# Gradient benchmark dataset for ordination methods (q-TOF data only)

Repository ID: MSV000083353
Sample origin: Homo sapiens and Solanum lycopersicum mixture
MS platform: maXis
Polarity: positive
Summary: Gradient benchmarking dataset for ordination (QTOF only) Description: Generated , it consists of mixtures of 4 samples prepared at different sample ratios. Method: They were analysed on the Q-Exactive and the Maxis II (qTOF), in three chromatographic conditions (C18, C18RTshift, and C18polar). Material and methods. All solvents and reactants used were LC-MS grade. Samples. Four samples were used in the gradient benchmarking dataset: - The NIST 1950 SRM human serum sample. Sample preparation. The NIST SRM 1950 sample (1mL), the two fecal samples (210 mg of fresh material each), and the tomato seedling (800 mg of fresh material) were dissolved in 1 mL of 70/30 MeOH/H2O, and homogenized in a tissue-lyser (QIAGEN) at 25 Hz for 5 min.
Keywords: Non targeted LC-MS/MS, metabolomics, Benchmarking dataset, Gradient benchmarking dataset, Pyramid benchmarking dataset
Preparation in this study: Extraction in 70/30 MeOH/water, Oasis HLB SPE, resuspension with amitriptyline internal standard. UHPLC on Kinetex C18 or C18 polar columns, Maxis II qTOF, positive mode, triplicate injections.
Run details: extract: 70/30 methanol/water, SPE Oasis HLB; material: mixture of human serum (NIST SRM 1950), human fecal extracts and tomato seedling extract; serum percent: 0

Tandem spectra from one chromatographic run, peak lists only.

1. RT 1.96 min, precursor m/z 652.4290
strong (>30%): 255.2110 592.3840 593.3874
medium (5-30%): 435.2743 436.2755 545.3432 546.3494 574.3699 594.3896 634.3909

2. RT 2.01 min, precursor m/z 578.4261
strong (>30%): 161.1319 255.2109 256.2135 560.3932 576.3900
medium (5-30%): 126.1271 147.1176 273.2199 435.2732 561.3972

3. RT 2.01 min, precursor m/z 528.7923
strong (>30%): 145.0483 161.1342 255.2113 416.3535 457.2050 457.7112 519.7637 520.2629
medium (5-30%): 417.3563 520.7700

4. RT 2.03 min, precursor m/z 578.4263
strong (>30%): 161.1325 255.2111 560.3930
medium (5-30%): 114.0919 147.1163 256.2138 273.2212 435.2752 561.3992 576.3945

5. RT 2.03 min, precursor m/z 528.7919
strong (>30%): 115.0391 145.0490 161.1336 255.2113 416.3519 457.2022 457.7104 519.7689 520.2709
medium (5-30%): 479.1396

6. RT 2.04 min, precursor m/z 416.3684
strong (>30%): 161.1317 255.2123 273.2213 398.3395
medium (5-30%): 133.1022 147.1179 163.1105 256.2155 399.3462 414.3356

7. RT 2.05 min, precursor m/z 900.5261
strong (>30%): 145.0513 177.0567 255.2131 287.0571 414.3310 595.1147
medium (5-30%): 145.0996 167.0319 303.0540 622.0327

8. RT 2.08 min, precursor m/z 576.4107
strong (>30%): 255.2102
medium (5-30%): 147.1152 161.1299 256.2125 273.2189 396.3228 414.3363 435.2806 436.2818 560.3943

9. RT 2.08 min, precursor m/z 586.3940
strong (>30%): 136.1104 568.3629
medium (5-30%): 134.0946 157.0978 159.1212 253.1950 388.3006 558.0184 569.3671 570.3772

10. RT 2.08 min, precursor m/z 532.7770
strong (>30%): 134.0964 135.0996 136.1096
medium (5-30%): 140.1099 145.0499 157.0982 479.1342 523.7497 524.2416 530.2240

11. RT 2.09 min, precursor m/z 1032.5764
strong (>30%): 145.0505 163.0583 255.2093 396.3289 414.3367 576.3892 1029.5023
medium (5-30%): 256.2155 415.3349 1028.5005

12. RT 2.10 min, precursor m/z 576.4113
strong (>30%): 255.2104
medium (5-30%): 135.1148 142.1201 147.1177 159.1181 161.1317 256.2151 396.3257 414.3300 435.2744

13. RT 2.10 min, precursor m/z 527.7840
strong (>30%): 161.1319 255.2108 414.3366 457.2047
medium (5-30%): 105.0690 133.1024 140.1086 142.1199 367.1451 479.1338

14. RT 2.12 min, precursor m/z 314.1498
strong (>30%): 121.0635 145.0278 177.0546
medium (5-30%): 91.0549 103.0547 117.0340 134.0331 146.0319 149.0612 178.0564

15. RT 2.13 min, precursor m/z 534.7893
strong (>30%): 134.0952 136.1122 140.1054 161.1321 524.7565
medium (5-30%): 135.1022 255.2103 457.2061 479.1396 526.7638

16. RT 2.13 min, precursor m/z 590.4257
strong (>30%): 134.0955 136.1111 140.1066 255.2101 570.3778 571.3822 588.3873
medium (5-30%): 161.1310 435.2763 574.3721

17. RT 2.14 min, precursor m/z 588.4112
strong (>30%): 136.1112 255.2105 570.3769 571.3825
medium (5-30%): 134.0951 140.1057 161.1318 253.1933 558.0175 572.3786

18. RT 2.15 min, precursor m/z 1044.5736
strong (>30%): 140.1064 412.3240 1026.5181
medium (5-30%): 145.0492 255.2026 435.2821 603.0690 604.0613 622.0405 1027.5526

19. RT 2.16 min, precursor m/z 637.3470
strong (>30%): 343.1663 344.1730
medium (5-30%): 345.1765 469.2574 470.2574 512.2370 602.0231
weak (<5%): 323.0923 346.1732 513.2362

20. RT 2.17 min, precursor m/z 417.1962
strong (>30%): 107.0483 188.0706 294.1130
medium (5-30%): 108.0521 130.0645 146.0595 189.0729 234.0915 295.1162
weak (<5%): 236.1075

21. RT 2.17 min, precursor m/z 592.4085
strong (>30%): 140.1067 255.2104 435.2736
medium (5-30%): 147.1149 161.1315 253.1945 256.2125 436.2774 574.3762 575.3710

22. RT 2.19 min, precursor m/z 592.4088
strong (>30%): 140.1056 255.2106
medium (5-30%): 161.1315 173.1336 256.2153 273.2197 435.2727 436.2740 574.3712 575.3795

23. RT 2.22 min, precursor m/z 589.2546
strong (>30%): 255.2116 306.1092
medium (5-30%): 140.1073 161.1312 253.1928 273.2202 307.1134 435.2739 574.3699
weak (<5%): 97.0275

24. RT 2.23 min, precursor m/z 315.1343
strong (>30%): 105.0691 123.0429 133.0652 145.0659
medium (5-30%): 107.0468 149.0599 165.0536 174.0656 261.0898 264.0795

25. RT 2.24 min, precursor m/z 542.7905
strong (>30%): 124.1088 127.0402 145.0483 157.0998 159.1162 253.1978 414.3356 415.3370 527.1565 534.7627

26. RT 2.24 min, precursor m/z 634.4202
strong (>30%): 253.1941 574.3733 575.3767
medium (5-30%): 149.0955 254.1988 271.2043 433.2585 545.3481 546.3521 616.3853

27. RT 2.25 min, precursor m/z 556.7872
strong (>30%): 456.1987 526.7570 527.2585
medium (5-30%): 149.0942 157.1003 253.1966 412.3226 456.7011 518.2413 527.7596

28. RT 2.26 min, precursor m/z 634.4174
strong (>30%): 253.1947 574.3730 575.3765
medium (5-30%): 149.0956 157.1004 254.1990 271.2057 433.2582 545.3472 616.3836

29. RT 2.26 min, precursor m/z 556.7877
strong (>30%): 456.1984 526.7561 527.2573
medium (5-30%): 149.0956 157.1009 253.1950 456.6997 517.7526 518.2453 527.7587

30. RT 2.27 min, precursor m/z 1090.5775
strong (>30%): 1030.5172 1031.5226
medium (5-30%): 145.0491 149.0959 163.0600 253.1948 271.2054 365.2855 1032.5233
weak (<5%): 412.3236

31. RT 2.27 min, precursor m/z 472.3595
strong (>30%): 253.1955 271.2062 383.2933 412.3205
medium (5-30%): 149.0963 272.2105 273.2197 394.3135 413.3263 414.3400

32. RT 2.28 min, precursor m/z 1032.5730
strong (>30%): 396.3258 414.3366 576.3890
medium (5-30%): 145.0491 163.0602 253.1954 271.2062 397.3289 415.3403 577.3928

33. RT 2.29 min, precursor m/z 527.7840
strong (>30%): 253.1956 414.3363 456.1987 518.7589 519.2585
medium (5-30%): 145.0488 157.1015 456.7012 461.7437 519.7598

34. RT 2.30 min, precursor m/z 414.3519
strong (>30%): 157.1007 253.1953 271.2057 396.3268
medium (5-30%): 147.1171 159.1159 175.1113 254.1978 272.2095 397.3284

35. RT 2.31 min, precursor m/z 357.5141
strong (>30%): 201.0063 219.0182 237.0291 279.0376
medium (5-30%): 145.1004 159.1158 177.0058 253.1956 261.0275 345.0520

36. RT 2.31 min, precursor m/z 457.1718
strong (>30%): 97.0271 115.0376 127.0384 145.0491
medium (5-30%): 85.0278 109.0279 133.0480 163.0594 241.0727 295.1036

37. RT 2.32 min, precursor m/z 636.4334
strong (>30%): 255.2106 576.3891 577.3922
medium (5-30%): 149.0956 161.1319 256.2142 435.2742 436.2779 547.3627 618.4001

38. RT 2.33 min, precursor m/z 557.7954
strong (>30%): 457.2064 527.7643 528.2664
medium (5-30%): 149.0959 161.1324 457.7084 458.2105 518.7596 519.2554 528.7675

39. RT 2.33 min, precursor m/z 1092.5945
strong (>30%): 1032.5344 1033.5374
medium (5-30%): 145.0493 163.0600 255.2108 273.2222 1034.5408
weak (<5%): 149.0954 295.1020 1035.5453

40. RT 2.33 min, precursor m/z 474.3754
strong (>30%): 255.2112 273.2216 414.3367
medium (5-30%): 149.0953 161.1322 163.1110 274.2245 385.3095 396.3262 415.3398

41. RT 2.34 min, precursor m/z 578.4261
strong (>30%): 161.1322 255.2110 560.3948
medium (5-30%): 114.0904 126.1269 147.1166 256.2146 273.2220 435.2743 561.3973

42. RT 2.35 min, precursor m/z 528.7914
strong (>30%): 161.1325 416.3526 457.2066 457.7087 519.7670 520.2668
medium (5-30%): 255.2108 358.1727 417.3569 520.7678

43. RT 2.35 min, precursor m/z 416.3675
strong (>30%): 161.1320 255.2106 273.2213 398.3416
medium (5-30%): 147.1161 159.1167 162.1355 256.2144 274.2249 399.3440

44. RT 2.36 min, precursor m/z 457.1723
strong (>30%): 85.0277 97.0278 115.0382 127.0380 145.0491
medium (5-30%): 109.0277 133.0489 163.0604 223.0597 241.0710

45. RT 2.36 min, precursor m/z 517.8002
strong (>30%): 416.3525
medium (5-30%): 97.0275 145.0488 161.1320 255.2106 273.2206 417.3554
weak (<5%): 115.0382 127.0378 418.3593

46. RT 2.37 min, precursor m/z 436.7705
strong (>30%): 416.3523
medium (5-30%): 161.1320 255.2105 273.2215 398.3429 417.3556
weak (<5%): 97.0274 145.0484 399.3462 418.3577

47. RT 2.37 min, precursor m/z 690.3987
strong (>30%): 416.3520 578.4046 579.4080
medium (5-30%): 115.0381 145.0489 163.0603 255.2111 295.1030 417.3558 580.4107

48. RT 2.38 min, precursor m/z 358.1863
strong (>30%): 161.1322 201.0078 219.0177 237.0297 255.2106 279.0389
medium (5-30%): 98.9744 158.9970 177.0074 261.0269

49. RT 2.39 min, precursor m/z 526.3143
strong (>30%): 161.1318 255.2107 416.3521 457.2070 457.7084 519.7665 520.2661
medium (5-30%): 145.0488 417.3560 462.7511

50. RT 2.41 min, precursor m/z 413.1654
strong (>30%): 161.1326 255.2115 273.2210 367.1440 398.3429
medium (5-30%): 107.0489 126.1276 147.1161 261.1036 368.1475

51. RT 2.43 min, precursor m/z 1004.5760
strong (>30%): 255.2108 273.2225 398.3414 416.3519 435.2769 578.4020
medium (5-30%): 115.0368 295.1029 417.3550 1002.5214

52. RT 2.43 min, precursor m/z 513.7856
strong (>30%): 161.1333 255.2098 416.3527 449.1286 504.7613
medium (5-30%): 147.1153 417.3609 442.2000 442.7036 505.2646

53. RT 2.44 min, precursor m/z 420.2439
strong (>30%): 295.1445
medium (5-30%): 235.1228 296.1481 416.3522 417.3572
weak (<5%): 126.0899 130.0650 236.1303 255.2124 297.1491

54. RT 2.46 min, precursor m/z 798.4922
strong (>30%): 255.2101 738.4449 739.4427
medium (5-30%): 145.0507 149.0953 273.2185 597.3269 709.4188 740.4496 780.4476

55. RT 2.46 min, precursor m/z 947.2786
strong (>30%): 207.0670 301.0369 639.1401 640.1354
medium (5-30%): 273.0466 303.0541 303.0843 479.0962 485.0758 621.1196

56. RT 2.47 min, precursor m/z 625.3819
strong (>30%): 622.0289 623.0316
medium (5-30%): 468.2506 477.9894 540.0060
weak (<5%): 393.9704 475.9931 541.0083 558.0164 593.3314

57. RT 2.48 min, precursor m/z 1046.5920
strong (>30%): 136.0739 144.1060 145.0515 181.0467 253.1907 410.3392 416.3480 428.3604 473.2336 643.9556

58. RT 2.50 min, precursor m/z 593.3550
strong (>30%): 343.1654 344.1727 345.1785 470.2646
medium (5-30%): 346.1827 468.2496 469.2566 471.2674
weak (<5%): 271.1445 285.1620

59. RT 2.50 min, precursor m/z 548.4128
strong (>30%): 255.2118 530.3828
medium (5-30%): 114.0920 126.1292 147.1153 161.1294 256.2153 405.2612 416.3493 531.3982

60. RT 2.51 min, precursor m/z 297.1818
strong (>30%): 166.0853 180.1019 211.1229 212.1300 213.1363 285.1602
medium (5-30%): 126.0914 178.0860 225.1394 271.1449

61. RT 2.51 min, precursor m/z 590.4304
strong (>30%): 343.1660 344.1736
medium (5-30%): 345.1789 468.2498 469.2576 470.2653
weak (<5%): 285.1594

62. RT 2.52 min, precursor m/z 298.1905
strong (>30%): 166.0853 180.1006 212.1303 213.1366 225.1395 285.1596
medium (5-30%): 126.0904 152.0700 178.0863 272.1530

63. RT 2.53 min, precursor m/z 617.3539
strong (>30%): 190.0858 202.0836 315.1663 327.1688 492.2480
medium (5-30%): 148.0716 281.1616 367.1632 493.2513 540.0065

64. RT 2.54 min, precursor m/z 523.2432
strong (>30%): 294.1132
medium (5-30%): 107.0486 188.0690 236.1078 252.1022 272.1538 273.1548 295.1153 400.1549 430.3675

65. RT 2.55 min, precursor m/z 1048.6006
strong (>30%): 115.0372 128.1097 145.0500 255.2110 271.2084 273.2218 430.3676 431.3808 592.4208 1030.5530

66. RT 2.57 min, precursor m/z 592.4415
strong (>30%): 345.1808 470.2651
medium (5-30%): 299.1400 299.1773 300.1830 344.1754 466.2336 467.2370 471.2672 574.4120

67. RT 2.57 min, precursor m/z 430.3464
strong (>30%): 128.0700 161.1331 255.2115 273.2204
medium (5-30%): 100.0754 140.1075 156.0996 162.1354 412.3257 412.3552

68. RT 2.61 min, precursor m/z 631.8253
strong (>30%): 207.0654 416.3518
medium (5-30%): 126.1265 127.0392 161.1359 175.0406 208.0713 369.1183 417.3582 622.7949

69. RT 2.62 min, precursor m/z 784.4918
strong (>30%): 207.0657 325.1078
medium (5-30%): 175.0379 208.0648 255.2086 351.0913 369.1170 462.1935 641.3411 766.4622

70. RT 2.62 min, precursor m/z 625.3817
strong (>30%): 622.0294 623.0325
medium (5-30%): 468.2499 477.9909 540.0063
weak (<5%): 393.9713 475.9939 541.0069 558.0167 593.3321

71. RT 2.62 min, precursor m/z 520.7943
strong (>30%): 236.1073 294.1121 400.1566
medium (5-30%): 107.0488 188.0721 205.1003 273.1616 311.1425 398.2366 518.2970

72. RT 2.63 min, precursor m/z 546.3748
strong (>30%): 156.0761 492.3210 510.3319
medium (5-30%): 110.0699 319.2442 337.2527 493.3259 511.3346 528.3419 529.3484

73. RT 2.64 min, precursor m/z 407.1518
strong (>30%): 286.0269
medium (5-30%): 258.0328 260.0293 287.0296 288.0239 318.0527
weak (<5%): 259.0351 319.0554 320.0507 346.0842

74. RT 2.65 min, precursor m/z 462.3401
strong (>30%): 273.1843 301.1812 444.3125
medium (5-30%): 140.1056 237.1647 255.1759 274.1903 284.1797 319.1933 445.3213

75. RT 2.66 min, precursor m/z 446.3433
strong (>30%): 428.3160 430.3301
medium (5-30%): 128.0696 161.1325 271.2060 273.2216 429.3209 431.3345
weak (<5%): 255.2075 287.2030

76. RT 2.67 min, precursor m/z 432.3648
strong (>30%): 161.1327 273.2209 414.3358 430.3325
medium (5-30%): 145.1013 159.1162 213.1626 255.2082 274.2234 415.3405

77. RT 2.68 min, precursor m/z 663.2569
strong (>30%): 101.0749 152.1138 213.0938 463.0995 484.1692 540.0053 559.0979 602.0315 622.0330
medium (5-30%): 284.0989

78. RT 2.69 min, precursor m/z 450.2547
strong (>30%): 430.3320 431.3353
medium (5-30%): 128.0686 255.2090 273.2211 325.1548 326.1596 432.3391
weak (<5%): 100.0736 156.1026

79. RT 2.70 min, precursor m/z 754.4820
strong (>30%): 177.0552
medium (5-30%): 149.0598 151.0340 178.0546 229.1157 255.2103 339.1113 430.3284 573.1357 736.4491

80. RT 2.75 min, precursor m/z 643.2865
strong (>30%): 121.0639 133.0281 175.0386 177.0539 201.0546 325.1061 462.1927 463.1938
medium (5-30%): 149.0589 602.0227

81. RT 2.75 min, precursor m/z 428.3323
strong (>30%): 128.0696 145.0284 161.1301 177.0520 255.2095 271.2020 273.2258 408.2899 409.2911 412.3169

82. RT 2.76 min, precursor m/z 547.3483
strong (>30%): 298.1689 422.2463
medium (5-30%): 271.1440 272.1513 297.1607 299.1728 423.2494
weak (<5%): 225.1402 273.1573 420.2299

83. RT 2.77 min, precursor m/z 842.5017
strong (>30%): 107.0470 119.0483 129.1011 147.0243 347.0873 390.1909 414.3361 840.4432

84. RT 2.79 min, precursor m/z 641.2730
strong (>30%): 307.0976 325.1080 351.0862
medium (5-30%): 201.0551 270.1101 293.0797 326.1110 352.0919 380.1128 462.1923

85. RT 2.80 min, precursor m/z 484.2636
strong (>30%): 331.1654 359.1616
medium (5-30%): 126.0919 152.0665 271.1468 299.1384 313.1522 330.1535 332.1624 360.1671

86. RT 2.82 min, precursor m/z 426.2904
strong (>30%): 301.1914
medium (5-30%): 122.0953 272.1519 300.1833 302.1949 303.1687
weak (<5%): 121.0642 122.0647 180.0976 241.1660

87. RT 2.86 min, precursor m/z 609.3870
strong (>30%): 359.1956 484.2799
medium (5-30%): 126.0879 180.1013 303.1690 358.1898 360.2014 482.1435 485.2822
weak (<5%): 166.0864

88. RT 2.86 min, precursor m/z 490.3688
strong (>30%): 255.2103 273.2211 412.3210
medium (5-30%): 135.0795 147.0797 149.0956 161.1317 274.2244 413.3233 443.3158

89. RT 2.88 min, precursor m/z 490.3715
strong (>30%): 161.1325 273.2213 412.3206
medium (5-30%): 135.0793 147.0798 149.0971 255.2113 274.2240 383.2950 443.3161

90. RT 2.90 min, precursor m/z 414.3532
strong (>30%): 112.0759 124.1137 159.1148 161.1346 179.0696 255.2133 273.2162 398.3445
medium (5-30%): 126.1267 367.1797

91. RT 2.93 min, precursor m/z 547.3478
strong (>30%): 299.1760 300.1802 301.1906 424.2598 426.2771
medium (5-30%): 302.1957 422.2443 423.2524 425.2611 427.2782

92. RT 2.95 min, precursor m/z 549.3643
strong (>30%): 301.1908 424.2592 425.2623 426.2749
medium (5-30%): 166.0860 299.1756 300.1826 302.1949 427.2783
weak (<5%): 126.0908

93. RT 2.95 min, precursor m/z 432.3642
strong (>30%): 414.3363 415.3390
medium (5-30%): 112.0745 161.1326 255.2090 273.2213
weak (<5%): 124.1105 416.3445

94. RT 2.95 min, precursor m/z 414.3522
strong (>30%): 112.0754 161.1320 273.2204 337.0785
medium (5-30%): 208.0648 209.0373 255.2105 336.0803 398.3489 412.3219

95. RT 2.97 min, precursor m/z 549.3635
strong (>30%): 299.1753 300.1828
medium (5-30%): 301.1866 424.2592 425.2663 426.2708
weak (<5%): 302.1898

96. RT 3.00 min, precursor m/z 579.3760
strong (>30%): 329.1862 422.2433 455.2775
medium (5-30%): 255.1491 315.1697 330.1900 423.2472 424.2531 454.2652 547.3320

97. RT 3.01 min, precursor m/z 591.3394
strong (>30%): 299.1393 466.2330 467.2364
medium (5-30%): 300.1416
weak (<5%): 406.2130 464.2168 468.2401

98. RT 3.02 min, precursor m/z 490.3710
strong (>30%): 273.2218 383.2941 412.3212 430.3307
medium (5-30%): 161.1325 255.2111 274.2253 413.3236 431.3352 472.3426

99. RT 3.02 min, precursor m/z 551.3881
strong (>30%): 301.1906 426.2744
medium (5-30%): 299.1758 300.1826 302.1949 427.2783
weak (<5%): 180.1015 425.2654 428.2820 549.3448

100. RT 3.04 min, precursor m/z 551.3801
strong (>30%): 301.1909 426.2755
medium (5-30%): 300.1828 302.1946 427.2783
weak (<5%): 126.0903 299.1771 428.2810

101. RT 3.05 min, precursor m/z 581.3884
strong (>30%): 300.1817 422.2449 423.2507 424.2580 549.3430
medium (5-30%): 257.1640 291.0621 425.2661 550.3506 579.4127

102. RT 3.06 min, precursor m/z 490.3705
strong (>30%): 273.2213 383.2942 412.3209 430.3312
medium (5-30%): 161.1319 255.2107 274.2247 413.3233 431.3348 472.3417

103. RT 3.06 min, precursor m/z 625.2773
strong (>30%): 622.0291 623.0326
medium (5-30%): 325.1068 477.9897 540.0070
weak (<5%): 351.0880 393.9713 475.9930 541.0096 558.0165

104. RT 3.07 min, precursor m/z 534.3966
strong (>30%): 299.2362 456.3456 474.3566
medium (5-30%): 281.2251 317.2475 427.3219 428.3240 457.3520 475.3590 516.3705

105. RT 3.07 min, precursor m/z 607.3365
strong (>30%): 299.1414 315.0517 348.2072 464.2205 465.2264 589.2998
medium (5-30%): 301.1584 316.0556 421.2339 466.2321

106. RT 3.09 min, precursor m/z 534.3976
strong (>30%): 299.2374 456.3457 474.3575
medium (5-30%): 121.0634 165.0914 317.2467 427.3203 457.3509 475.3600 516.3723

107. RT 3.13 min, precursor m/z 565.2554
strong (>30%): 147.0434
medium (5-30%): 121.0621 145.0624 148.0468 164.0732 184.0727 239.1074 402.1689 420.2332 563.3527

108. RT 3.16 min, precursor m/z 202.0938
strong (>30%): 117.0693 145.0639 155.0600
medium (5-30%): 103.0533 115.0533 127.0525 146.0669 156.0642
weak (<5%): 91.0535 118.0724

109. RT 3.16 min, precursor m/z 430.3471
strong (>30%): 412.3209
medium (5-30%): 112.0758 161.1333 271.2063 413.3250 414.3301
weak (<5%): 124.1104 272.2115

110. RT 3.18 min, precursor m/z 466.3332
strong (>30%): 199.1483 209.1328 213.1627 227.1440 319.2411 337.2540 412.2838 413.2917
medium (5-30%): 185.1340 338.2526

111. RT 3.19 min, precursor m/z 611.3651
strong (>30%): 150.0898 168.1014 275.1759 293.1848
medium (5-30%): 169.1060 177.0527 180.1012 233.1689 292.2003 305.1505

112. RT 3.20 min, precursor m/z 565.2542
strong (>30%): 265.0860 291.0660
medium (5-30%): 121.0635 171.0431 237.0920 247.0768 263.0704 266.0898 292.0672 402.1702

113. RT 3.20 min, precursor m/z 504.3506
strong (>30%): 255.2096 273.2223 444.3089
medium (5-30%): 159.1168 161.1278 192.1022 274.2244 415.2857 426.2984 445.3184

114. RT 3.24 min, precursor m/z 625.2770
strong (>30%): 325.1071 622.0292 623.0321
medium (5-30%): 293.0807 307.0962 326.1105 351.0869 477.9903 540.0068
weak (<5%): 352.0893

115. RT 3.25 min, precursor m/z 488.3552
strong (>30%): 161.1321 271.2062 273.2202 410.3057 428.3150
medium (5-30%): 121.0653 255.2131 381.2786 429.3233 470.3204

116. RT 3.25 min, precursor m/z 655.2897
strong (>30%): 307.0924 325.1064
medium (5-30%): 177.0553 194.0796 201.0576 265.0822 293.0833 323.0905 326.1114 351.0804

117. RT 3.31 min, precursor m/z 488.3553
strong (>30%): 271.2054 381.2796 410.3051 428.3158 429.3195
medium (5-30%): 161.1322 272.2091 382.2818 411.3078 470.3254

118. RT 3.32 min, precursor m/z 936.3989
strong (>30%): 634.2060 771.2918 799.2849 800.2903
medium (5-30%): 121.0655 471.1451 538.1547 635.2064 772.2875 801.3041
